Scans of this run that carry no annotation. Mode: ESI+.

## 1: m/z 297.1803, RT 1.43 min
87.044 <5>, 121.076 <5>, 123.055 <4>, 125.070 <9>, 136.074 <6>, 139.086 <6>, 149.070 <4>, 151.123 <75>,
152.125 <7>, 166.073 <9>, 167.080 <16>, 185.091 <4>, 211.143 <13>, 221.128 <8>, 235.145 <5>, 237.158 <100>,
238.162 <13>, 239.138 <17>, 251.139 <5>, 281.148 <12>, 297.180 <90>

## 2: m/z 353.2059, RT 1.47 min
136.075 <8>, 146.060 <17>, 146.086 <7>, 147.045 <6>, 157.072 <9>, 159.091 <6>, 163.041 <7>, 173.069 <6>,
177.101 <9>, 185.069 <7>, 187.088 <12>, 188.070 <9>, 191.083 <9>, 193.098 <6>, 203.082 <21>, 205.094 <16>,
221.092 <12>, 223.109 <10>, 233.093 <14>, 235.120 <10>, 235.147 <7>, 251.104 <38>, 252.107 <11>, 262.107 <9>,
263.109 <7>, 264.124 <6>, 277.125 <7>, 283.129 <7>, 287.135 <10>, 293.186 <23>, 294.184 <9>, 295.145 <14>,
307.164 <27>, 308.168 <12>, 351.151 <27>, 353.210 <100>

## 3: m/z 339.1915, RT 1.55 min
136.073 <4>, 151.121 <15>, 198.108 <9>, 219.148 <4>, 263.140 <6>, 279.170 <90>, 280.173 <15>, 281.149 <4>,
323.160 <6>, 337.213 <9>, 339.190 <100>

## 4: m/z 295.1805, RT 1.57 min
72.083 <5>, 84.045 <10>, 84.081 <30>, 86.097 <8>, 101.108 <5>, 102.056 <9>, 110.070 <9>, 119.050 <5>,
120.080 <37>, 129.102 <100>, 130.104 <9>, 136.075 <33>, 138.092 <5>, 146.061 <7>, 147.064 <7>, 151.122 <28>,
156.076 <8>, 183.113 <16>, 188.072 <5>, 189.073 <13>, 197.164 <6>, 211.143 <6>, 221.101 <4>, 237.159 <51>,
238.160 <6>

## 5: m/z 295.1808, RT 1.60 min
84.046 <16>, 84.081 <36>, 86.097 <7>, 91.054 <5>, 102.055 <10>, 109.075 <5>, 110.070 <8>, 119.047 <5>,
120.080 <24>, 129.102 <100>, 130.104 <4>, 136.075 <22>, 138.089 <5>, 151.122 <62>, 152.127 <5>, 156.075 <6>,
183.113 <17>, 189.074 <9>, 197.163 <4>, 211.144 <12>, 214.192 <5>, 237.159 <94>, 238.163 <7>

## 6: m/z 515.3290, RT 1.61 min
86.095 <9>, 105.068 <4>, 198.111 <6>, 212.087 <5>, 226.127 <5>, 246.145 <5>, 253.166 <28>, 254.124 <5>,
270.192 <6>, 272.099 <5>, 272.143 <8>, 288.209 <6>, 384.236 <6>, 385.219 <21>, 402.249 <56>, 403.247 <5>,
498.305 <4>, 513.226 <4>, 515.328 <100>

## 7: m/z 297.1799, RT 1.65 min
84.044 <5>, 84.081 <11>, 129.101 <29>, 136.075 <4>, 151.123 <59>, 152.124 <5>, 183.112 <5>, 211.142 <11>,
237.159 <100>, 238.163 <12>, 297.181 <79>

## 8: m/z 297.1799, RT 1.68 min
84.080 <5>, 87.044 <5>, 109.076 <4>, 129.102 <17>, 151.123 <61>, 152.126 <5>, 211.145 <12>, 237.159 <100>,
238.163 <13>, 297.181 <74>

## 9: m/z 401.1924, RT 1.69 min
84.080 <5>, 129.016 <5>, 151.086 <22>, 198.113 <5>, 210.107 <4>, 218.094 <4>, 237.125 <22>, 238.133 <5>,
255.132 <10>, 267.130 <7>, 281.152 <5>, 297.143 <11>, 307.166 <5>, 323.160 <8>, 324.164 <6>, 340.200 <5>,
341.170 <36>, 342.168 <6>, 353.166 <6>, 354.183 <5>, 365.171 <5>, 373.165 <11>, 383.182 <18>, 384.186 <5>,
401.192 <100>

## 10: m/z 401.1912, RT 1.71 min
133.076 <4>, 151.086 <10>, 181.098 <4>, 182.102 <3>, 185.081 <3>, 187.107 <5>, 193.097 <4>, 235.145 <4>,
237.124 <16>, 238.124 <5>, 253.117 <4>, 255.134 <6>, 267.134 <9>, 281.148 <6>, 295.164 <4>, 297.142 <12>,
315.149 <4>, 323.157 <4>, 341.167 <32>, 353.169 <6>, 373.172 <6>, 383.180 <12>, 399.212 <4>, 401.192 <100>

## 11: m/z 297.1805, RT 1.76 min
87.044 <4>, 151.122 <57>, 152.125 <5>, 211.144 <11>, 237.159 <100>, 238.163 <12>, 297.181 <75>

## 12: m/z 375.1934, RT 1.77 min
105.070 <14>, 110.071 <5>, 119.046 <7>, 123.045 <31>, 126.055 <4>, 136.075 <6>, 139.089 <5>, 147.046 <14>,
151.088 <5>, 151.122 <41>, 152.127 <6>, 155.092 <4>, 165.054 <11>, 186.126 <7>, 195.110 <7>, 198.110 <5>,
211.143 <68>, 212.146 <12>, 214.147 <4>, 230.135 <6>, 285.181 <6>, 286.146 <6>, 313.154 <12>, 315.171 <22>,
316.179 <6>, 373.174 <24>, 375.193 <100>

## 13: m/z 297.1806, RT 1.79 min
151.122 <62>, 152.125 <6>, 211.143 <12>, 237.159 <100>, 238.162 <13>, 297.181 <79>

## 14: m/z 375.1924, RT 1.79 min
84.080 <4>, 105.070 <15>, 106.075 <4>, 119.052 <10>, 123.043 <31>, 136.074 <10>, 147.044 <19>, 151.123 <61>,
165.055 <10>, 173.129 <5>, 185.120 <5>, 198.110 <5>, 211.144 <85>, 212.147 <10>, 223.147 <4>, 230.140 <5>,
255.168 <5>, 286.137 <7>, 299.136 <4>, 313.155 <6>, 314.155 <4>, 315.170 <19>, 316.176 <5>, 373.180 <16>,
375.194 <100>

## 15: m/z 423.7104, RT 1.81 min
70.065 <10>, 84.044 <8>, 90.054 <5>, 131.014 <7>, 136.081 <5>, 155.081 <8>, 164.090 <11>, 169.083 <5>,
174.134 <6>, 178.092 <14>, 183.149 <28>, 184.156 <5>, 200.103 <19>, 200.151 <6>, 201.085 <15>, 210.089 <43>,
213.088 <13>, 227.114 <9>, 244.141 <10>, 255.107 <8>, 269.160 <24>, 272.134 <100>, 273.137 <15>, 301.158 <20>,
310.153 <5>, 327.178 <35>, 328.184 <6>, 338.155 <5>, 355.177 <20>, 356.176 <5>, 373.183 <5>, 389.176 <10>,
391.177 <8>, 419.170 <83>, 420.173 <16>, 421.168 <16>

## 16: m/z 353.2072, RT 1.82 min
145.075 <15>, 157.077 <16>, 158.077 <5>, 159.092 <14>, 161.071 <8>, 173.071 <8>, 175.086 <6>, 187.085 <12>,
188.071 <4>, 191.079 <4>, 203.081 <15>, 204.087 <8>, 205.097 <23>, 221.090 <14>, 223.108 <4>, 233.092 <12>,
251.102 <100>, 252.106 <11>, 353.206 <44>

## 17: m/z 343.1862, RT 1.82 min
123.053 <5>, 153.064 <12>, 163.038 <7>, 163.088 <4>, 165.106 <4>, 180.104 <4>, 182.090 <6>, 182.125 <4>,
184.097 <4>, 195.113 <8>, 196.119 <10>, 197.128 <9>, 198.107 <9>, 210.080 <6>, 211.109 <5>, 213.115 <5>,
227.099 <4>, 228.115 <9>, 229.117 <10>, 242.126 <28>, 251.175 <18>, 287.139 <4>, 297.181 <100>, 298.184 <19>,
341.173 <4>

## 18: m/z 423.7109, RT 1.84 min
70.065 <13>, 84.045 <12>, 112.086 <8>, 129.105 <4>, 155.081 <7>, 164.092 <12>, 178.090 <13>, 183.150 <27>,
198.109 <5>, 200.101 <15>, 200.149 <8>, 201.091 <19>, 210.086 <30>, 212.097 <4>, 213.087 <14>, 218.115 <7>,
227.117 <7>, 238.096 <4>, 244.137 <9>, 255.105 <10>, 269.161 <23>, 272.135 <100>, 273.142 <13>, 301.158 <15>,
310.147 <6>, 327.177 <47>, 328.179 <10>, 329.148 <9>, 355.172 <28>, 389.169 <12>, 390.176 <6>, 419.171 <100>,
420.172 <20>, 421.164 <12>, 421.201 <6>, 422.194 <4>

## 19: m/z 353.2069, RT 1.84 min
105.070 <5>, 145.076 <12>, 157.076 <13>, 159.092 <10>, 161.070 <6>, 173.070 <7>, 175.087 <5>, 187.085 <12>,
203.081 <15>, 204.086 <7>, 205.097 <21>, 221.093 <10>, 233.093 <8>, 251.102 <100>, 252.105 <8>, 353.207 <52>

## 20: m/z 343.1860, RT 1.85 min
123.050 <4>, 136.077 <5>, 153.066 <9>, 163.038 <6>, 182.084 <5>, 195.114 <6>, 196.119 <13>, 197.130 <6>,
198.101 <13>, 200.126 <4>, 212.115 <6>, 228.111 <15>, 241.119 <6>, 242.125 <23>, 251.173 <15>, 297.181 <100>,
298.182 <11>, 341.205 <7>, 343.182 <9>

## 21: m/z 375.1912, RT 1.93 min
105.069 <8>, 119.050 <12>, 121.065 <3>, 123.044 <18>, 124.050 <2>, 129.104 <3>, 136.076 <7>, 140.071 <2>,
147.043 <16>, 151.121 <33>, 152.122 <4>, 154.089 <5>, 163.036 <2>, 164.064 <2>, 165.056 <8>, 182.080 <27>,
183.083 <2>, 184.096 <7>, 185.102 <4>, 191.116 <6>, 198.110 <2>, 210.075 <9>, 211.093 <3>, 211.144 <57>,
212.145 <6>, 286.139 <4>, 313.156 <8>, 315.171 <15>, 316.173 <3>, 317.150 <3>, 329.156 <3>, 359.130 <6>,
373.176 <13>, 375.192 <100>

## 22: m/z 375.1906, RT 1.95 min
84.041 <3>, 105.044 <3>, 105.070 <14>, 109.031 <4>, 119.050 <14>, 123.044 <26>, 136.074 <13>, 147.042 <9>,
151.123 <42>, 152.127 <3>, 154.050 <6>, 154.084 <4>, 165.053 <6>, 166.083 <3>, 182.080 <40>, 183.088 <4>,
184.096 <11>, 185.106 <6>, 186.127 <3>, 191.119 <5>, 198.108 <9>, 210.075 <20>, 211.144 <79>, 212.147 <10>,
230.140 <9>, 246.111 <6>, 265.112 <3>, 286.145 <6>, 313.120 <3>, 313.155 <14>, 315.171 <20>, 316.176 <5>,
317.154 <4>, 359.126 <5>, 373.168 <6>, 375.192 <100>

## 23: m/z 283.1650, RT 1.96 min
105.070 <18>, 109.074 <77>, 139.085 <6>, 151.090 <6>, 169.097 <30>, 170.093 <6>, 182.081 <7>, 195.149 <15>,
209.131 <6>, 221.110 <5>, 222.126 <6>, 223.143 <100>, 224.147 <9>, 250.144 <7>, 253.153 <5>, 281.184 <45>,
283.166 <84>

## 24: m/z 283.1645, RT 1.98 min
105.070 <14>, 109.076 <67>, 110.073 <5>, 120.081 <8>, 169.097 <47>, 182.081 <6>, 195.150 <18>, 211.120 <5>,
222.112 <7>, 223.098 <7>, 223.142 <90>, 224.144 <15>, 225.141 <5>, 281.186 <42>, 283.165 <100>

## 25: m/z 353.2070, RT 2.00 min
105.070 <41>, 145.075 <17>, 157.076 <13>, 159.091 <19>, 161.070 <5>, 173.069 <7>, 175.086 <7>, 177.102 <6>,
187.086 <11>, 191.082 <5>, 203.081 <19>, 204.087 <7>, 205.097 <28>, 221.091 <9>, 233.092 <10>, 251.101 <100>,
252.106 <11>, 353.207 <43>

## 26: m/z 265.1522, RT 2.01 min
89.040 <6>, 117.032 <16>, 120.082 <10>, 145.027 <93>, 146.032 <5>, 149.059 <24>, 177.054 <100>, 178.058 <9>

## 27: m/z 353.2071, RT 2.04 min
105.070 <44>, 145.075 <12>, 157.075 <12>, 158.083 <4>, 159.092 <15>, 161.071 <5>, 163.038 <4>, 173.071 <6>,
175.086 <9>, 187.086 <11>, 203.080 <16>, 204.087 <6>, 205.096 <21>, 221.092 <10>, 233.092 <12>, 251.102 <100>,
252.106 <11>, 353.207 <38>

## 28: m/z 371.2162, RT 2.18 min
105.069 <12>, 135.044 <9>, 145.027 <11>, 146.060 <12>, 147.042 <4>, 151.123 <26>, 163.039 <100>, 164.042 <6>,
167.082 <6>, 185.059 <4>, 185.092 <14>, 188.071 <11>, 198.113 <5>, 209.093 <5>, 211.145 <22>, 225.134 <4>,
249.119 <4>, 251.097 <6>, 279.170 <32>, 311.179 <7>, 313.152 <19>, 314.152 <4>, 315.169 <17>, 339.192 <74>,
340.193 <20>, 371.218 <48>

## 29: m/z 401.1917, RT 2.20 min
87.043 <5>, 95.059 <5>, 123.058 <8>, 129.018 <5>, 137.071 <8>, 139.084 <17>, 149.069 <6>, 163.041 <5>,
163.084 <7>, 167.081 <48>, 168.086 <8>, 177.104 <4>, 181.095 <6>, 193.095 <5>, 207.112 <16>, 223.107 <5>,
225.123 <6>, 235.106 <6>, 253.118 <100>, 254.119 <11>, 399.156 <5>, 399.206 <11>, 401.187 <12>

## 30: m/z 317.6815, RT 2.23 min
70.066 <12>, 84.082 <12>, 91.054 <5>, 119.049 <14>, 127.077 <6>, 129.102 <39>, 130.050 <9>, 130.102 <5>,
132.044 <14>, 136.076 <65>, 147.043 <8>, 147.077 <15>, 150.056 <6>, 151.121 <8>, 167.078 <6>, 169.098 <6>,
184.098 <8>, 185.104 <7>, 197.079 <6>, 203.096 <7>, 227.103 <11>, 230.096 <7>, 231.077 <31>, 232.078 <7>,
233.138 <10>, 244.099 <5>, 244.129 <9>, 255.116 <6>, 257.127 <49>, 258.126 <8>, 259.118 <45>, 277.130 <100>,
278.138 <10>, 284.113 <12>, 302.125 <30>, 315.180 <6>

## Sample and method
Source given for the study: food metagenome
Instrument: maXis
Preparation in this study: Ethanol extraction of food samples; C18 reversed-phase UHPLC, Bruker maXis Impact QTOF, positive-mode data-dependent LC-MS/MS.
Sample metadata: material: White_potato_from_fresh_mashed_made_with_milk; food description: potato puree; method: C18 RP-UHPLC, positive mode LC-MS/MS, Bruker maXis Impact; extract: ethanol
Dataset: GFOP - Food - Plate22 grain complex
Keywords: Global FoodOmics, GFOP, grain, complex, metabolome, microbiome
